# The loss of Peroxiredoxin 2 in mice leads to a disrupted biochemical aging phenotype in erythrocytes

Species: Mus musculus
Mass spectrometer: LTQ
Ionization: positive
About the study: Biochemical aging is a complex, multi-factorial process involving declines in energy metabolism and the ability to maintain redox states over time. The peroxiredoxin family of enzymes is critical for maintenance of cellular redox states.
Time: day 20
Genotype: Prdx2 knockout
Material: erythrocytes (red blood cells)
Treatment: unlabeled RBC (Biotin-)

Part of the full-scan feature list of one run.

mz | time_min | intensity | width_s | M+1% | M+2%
692.5 | 5.50 | 2.4e4 | 2 | - | -
889.4 | 5.50 | 2.2e4 | 7 | - | -
799.6 | 5.50 | 2.2e4 | 5 | - | -
514.2 | 5.50 | 2.2e4 | 4 | - | -
734.3 | 5.50 | 2.0e4 | 2 | - | -
487.3 | 5.50 | 1.8e4 | 3 | - | -
235.1 | 5.50 | 1.5e4 | 4 | - | -
192.2 | 5.50 | 1.5e4 | 3 | - | -
193.2 | 5.50 | 1.2e4 | 3 | - | -
876.6 | 5.50 | 1.1e4 | 5 | - | -
407.4 | 5.51 | 6.1e4 | 12 | - | -
604.3 | 5.51 | 4.8e4 | 2 | 47 | -
778.2 | 5.51 | 3.6e4 | 2 | - | -
806.7 | 5.51 | 3.0e4 | 4 | - | -
491.4 | 5.51 | 2.9e4 | 12 | - | -
609.5 | 5.51 | 2.9e4 | 4 | - | -
608.5 | 5.51 | 2.1e4 | 8 | - | -
672.9 | 5.51 | 1.8e4 | 6 | - | -
689.4 | 5.51 | 1.6e4 | 2 | - | -
598.4 | 5.51 | 1.5e4 | 4 | - | -
260.1 | 5.51 | 1.3e4 | 3 | - | -
560.3 | 5.52 | 5.1e4 | 3 | 37 | -
476.3 | 5.52 | 4.2e4 | 4 | - | -
843.4 | 5.52 | 2.2e4 | 4 | - | -
608.2 | 5.52 | 2.1e4 | 8 | - | -
538.3 | 5.52 | 1.9e4 | 2 | - | -
645.3 | 5.52 | 1.8e4 | 4 | - | -
819.4 | 5.52 | 1.7e4 | 2 | - | -
250.2 | 5.52 | 1.4e4 | 6 | - | -
214.2 | 5.52 | 1.4e4 | 4 | - | -
153.2 | 5.52 | 1.3e4 | 2 | - | -
485.3 | 5.52 | 3.1e4 | 8 | - | -
842.8 | 5.52 | 2.3e4 | 4 | - | -
647.4 | 5.52 | 2.3e4 | 4 | - | -
844.5 | 5.52 | 1.9e4 | 2 | - | -
164.2 | 5.52 | 1.9e4 | 5 | - | -
261.2 | 5.52 | 1.7e4 | 6 | - | -
866.6 | 5.52 | 1.6e4 | 2 | - | -
158.2 | 5.52 | 1.6e4 | 17 | - | -
484.2 | 5.53 | 5.7e4 | 2 | - | -
680.4 | 5.53 | 4.4e4 | 6 | - | -
845.6 | 5.53 | 2.1e4 | 8 | - | -
915.4 | 5.53 | 1.0e4 | 4 | - | -
333.2 | 5.54 | 4.8e4 | 3 | - | -
636.4 | 5.54 | 4.4e4 | 3 | - | -
788.5 | 5.54 | 2.9e4 | 1 | - | -
622.3 | 5.54 | 2.8e4 | 7 | - | -
572.4 | 5.54 | 2.8e4 | 2 | - | -
483.3 | 5.54 | 2.5e4 | 4 | - | -
778.4 | 5.54 | 2.5e4 | 3 | - | -
723.0 | 5.54 | 2.2e4 | 2 | - | -
580.3 | 5.54 | 2.1e4 | 7 | - | -
670.0 | 5.54 | 1.7e4 | 4 | - | -
787.5 | 5.54 | 1.5e4 | 5 | - | -
379.3 | 5.54 | 1.5e4 | 11 | - | -
705.7 | 5.54 | 5.3e4 | 2 | - | -
780.4 | 5.54 | 4.4e4 | 6 | 63 | -
840.6 | 5.54 | 4.0e4 | 2 | 45 | -
809.6 | 5.54 | 4.0e4 | 3 | - | -
663.4 | 5.54 | 3.8e4 | 4 | - | -
687.7 | 5.54 | 3.5e4 | 2 | - | -
315.2 | 5.54 | 3.1e4 | 3 | - | -
802.5 | 5.54 | 3.0e4 | 3 | 77 | -
798.5 | 5.54 | 2.9e4 | 5 | - | -
823.6 | 5.54 | 2.6e4 | 3 | - | -
797.5 | 5.54 | 2.4e4 | 14 | - | -
726.3 | 5.54 | 2.3e4 | 10 | - | -
612.3 | 5.54 | 2.2e4 | 3 | - | -
630.1 | 5.54 | 2.1e4 | 3 | - | -
644.4 | 5.54 | 2.1e4 | 4 | - | -
437.2 | 5.54 | 1.9e4 | 5 | - | -
884.3 | 5.54 | 1.8e4 | 6 | 89 | -
537.0 | 5.54 | 1.2e4 | 7 | - | -
924.3 | 5.54 | 1.2e4 | 5 | - | -
335.1 | 5.55 | 6.6e4 | 2 | - | -
746.5 | 5.55 | 6.1e4 | 10 | 61 | -
820.6 | 5.55 | 5.5e4 | 2 | - | -
681.0 | 5.55 | 5.3e4 | 5 | - | -
824.6 | 5.55 | 4.9e4 | 2 | - | -
413.2 | 5.55 | 4.7e4 | 5 | - | -
435.9 | 5.55 | 4.3e4 | 5 | - | -
586.1 | 5.55 | 3.9e4 | 3 | 59 | -
808.2 | 5.55 | 3.4e4 | 3 | - | -
862.4 | 5.55 | 3.4e4 | 3 | - | -
848.6 | 5.55 | 3.1e4 | 4 | - | -
512.4 | 5.55 | 3.1e4 | 2 | - | -
724.0 | 5.55 | 3.0e4 | 3 | - | -
664.3 | 5.55 | 2.9e4 | 5 | - | -
847.6 | 5.55 | 2.8e4 | 4 | - | -
846.6 | 5.55 | 2.7e4 | 3 | - | -
774.6 | 5.55 | 2.4e4 | 2 | - | -
872.9 | 5.55 | 2.2e4 | 3 | - | -
349.2 | 5.55 | 2.0e4 | 3 | - | -
902.5 | 5.55 | 2.0e4 | 2 | - | -
685.5 | 5.55 | 1.7e4 | 3 | - | -
750.6 | 5.55 | 1.6e4 | 7 | - | -
901.2 | 5.55 | 1.5e4 | 2 | - | -
628.3 | 5.55 | 1.5e4 | 3 | - | -
983.9 | 5.55 | 1.4e4 | 3 | - | -
468.2 | 5.56 | 6.1e4 | 3 | - | -
